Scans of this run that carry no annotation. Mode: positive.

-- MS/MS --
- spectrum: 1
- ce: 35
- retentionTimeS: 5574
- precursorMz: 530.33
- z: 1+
176.99:17.91
250.04:11.09
263.17:13.82
268.17:68.12
305.19:21.63
307.33:11.45
338.71:13.61
374.23:30.93
379.43:11.03
383.34:11.65
387.59:14.60
389.24:12.47
395.22:42.58
398.33:42.16
405.35:20.65
422.34:15.16
452.92:18.16
455.68:13.93
471.35:20.15
481.17:44.36
503.54:14.22
512.14:100.00

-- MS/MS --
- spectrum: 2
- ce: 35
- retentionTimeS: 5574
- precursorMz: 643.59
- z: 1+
223.02:9.63
281.33:9.69
303.30:8.14
323.45:12.92
335.41:33.86
379.13:9.53
435.33:10.41
449.21:7.82
462.99:7.32
471.18:13.06
497.59:7.60
513.46:7.80
534.44:7.65
544.15:8.20
545.46:20.94
583.32:11.00
607.37:27.64
608.06:9.67
611.03:9.40
623.64:8.91
625.33:100.00
627.42:7.69

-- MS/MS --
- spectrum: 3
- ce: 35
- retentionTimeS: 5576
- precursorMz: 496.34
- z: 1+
183.99:36.43
478.34:100.00

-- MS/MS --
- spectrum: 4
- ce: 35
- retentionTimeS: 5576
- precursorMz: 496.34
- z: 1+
183.95:25.42
185.06:7.43
479.29:100.00

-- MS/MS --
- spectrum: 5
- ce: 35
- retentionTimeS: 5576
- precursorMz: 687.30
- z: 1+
595.24:3.72
626.17:5.76
627.23:7.17
655.25:100.00

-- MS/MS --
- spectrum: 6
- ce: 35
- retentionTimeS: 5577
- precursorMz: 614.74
317.28:14.43
341.36:9.36
352.76:11.01
357.08:10.41
360.98:11.67
405.11:12.90
451.00:11.46
511.43:20.48
516.39:13.57
524.08:11.60
526.22:11.46
547.03:19.68
555.00:11.93
560.29:14.53
561.68:10.10
565.48:27.08
572.83:10.58
578.08:22.16
578.91:21.51
583.15:13.12
596.68:100.00
597.63:42.33

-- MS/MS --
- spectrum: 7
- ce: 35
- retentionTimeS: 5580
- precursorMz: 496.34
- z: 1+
183.97:37.21
478.33:100.00

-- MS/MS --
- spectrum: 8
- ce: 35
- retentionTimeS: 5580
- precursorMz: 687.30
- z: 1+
595.32:3.05
626.11:4.05
627.21:7.56
655.25:100.00

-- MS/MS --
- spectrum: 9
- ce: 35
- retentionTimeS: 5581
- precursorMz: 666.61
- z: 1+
216.28:16.43
339.08:8.43
351.33:19.46
428.99:11.24
491.48:10.11
509.49:12.99
513.28:15.05
519.25:15.82
554.41:8.71
559.03:10.76
567.32:13.55
569.51:67.48
590.56:9.94
591.30:15.80
593.38:14.76
608.75:26.56
631.53:15.65
633.18:11.57
635.62:10.14
649.45:100.00
650.57:8.98
658.85:12.76

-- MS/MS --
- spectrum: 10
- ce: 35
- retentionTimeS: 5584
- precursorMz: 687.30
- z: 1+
626.07:4.44
627.11:6.28
655.23:100.00

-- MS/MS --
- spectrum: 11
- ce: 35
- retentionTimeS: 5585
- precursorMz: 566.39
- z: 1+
235.00:9.42
255.59:15.73
267.38:9.46
269.05:12.55
281.37:71.63
282.32:32.98
299.35:12.90
309.37:37.50
310.36:23.75
327.39:10.05
377.11:10.24
445.52:16.08
450.51:9.41
469.65:12.65
488.63:10.25
492.14:9.01
517.24:12.67
520.04:12.19
537.75:9.33
547.52:43.68
548.38:100.00
549.31:20.48

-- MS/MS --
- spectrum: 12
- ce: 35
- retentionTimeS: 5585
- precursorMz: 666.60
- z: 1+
271.07:5.53
325.03:5.18
396.95:5.06
415.31:5.06
429.04:12.14
434.93:4.66
440.25:4.95
461.20:5.20
479.44:4.64
507.50:4.96
517.20:5.18
537.42:4.65
542.17:4.61
563.48:10.10
567.36:5.49
569.48:14.31
578.02:8.44
594.61:9.92
631.35:15.72
633.39:12.40
649.46:100.00
650.41:12.77

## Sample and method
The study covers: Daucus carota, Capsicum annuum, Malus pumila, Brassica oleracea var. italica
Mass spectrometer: LTQ-FT (Thermo Fisher Scientific)
Sample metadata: tissue: stalk and floret; isolate: KDRI2022_SE62_KP002; organism: Brassica oleracea var. italica
Title: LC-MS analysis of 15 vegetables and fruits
